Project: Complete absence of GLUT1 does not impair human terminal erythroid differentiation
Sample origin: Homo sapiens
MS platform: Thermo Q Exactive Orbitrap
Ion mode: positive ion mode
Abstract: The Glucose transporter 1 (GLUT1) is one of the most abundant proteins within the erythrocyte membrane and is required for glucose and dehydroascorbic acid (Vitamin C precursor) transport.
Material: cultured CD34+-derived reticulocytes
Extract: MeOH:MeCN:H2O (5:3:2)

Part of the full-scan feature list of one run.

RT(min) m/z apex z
1.43 704.211 9.2e3 -
1.43 198.001 9.1e3 -
1.43 630.193 8.4e3 -
1.43 79.019 2.0e5 -
1.44 324.217 1.1e4 -
1.44 164.995 9.7e3 -
1.45 128.019 5.2e4 -
1.45 99.014 4.4e4 -
1.45 88.024 4.4e4 -
1.45 519.139 2.0e4 -
1.45 122.020 1.9e4 -
1.45 167.071 1.1e4 -
1.45 180.990 1.0e4 -
1.45 217.960 1.0e4 -
1.45 596.137 8.9e3 -
1.45 151.148 8.8e3 -
1.45 207.985 8.8e3 -
1.45 611.185 7.5e3 -
1.45 184.058 7.5e3 -
1.46 70.013 1.4e5 -
1.46 116.966 5.2e4 -
1.46 463.130 2.8e4 -
1.46 126.956 1.5e4 -
1.46 79.520 1.4e4 -
1.46 172.152 1.4e4 -
1.46 110.522 9.9e3 -
1.46 213.149 8.5e3 -
1.46 129.979 8.3e3 -
1.46 173.117 8.2e3 -
1.46 197.154 7.9e3 -
1.47 402.130 1.8e4 -
1.47 148.018 1.6e4 -
1.47 71.530 1.3e4 -
1.47 145.035 1.2e4 -
1.47 149.953 9.7e3 -
1.47 115.039 8.8e3 -
1.48 199.180 3.3e4 -
1.48 279.091 1.1e4 -
1.48 652.053 8.2e3 -
1.49 87.506 1.3e4 -
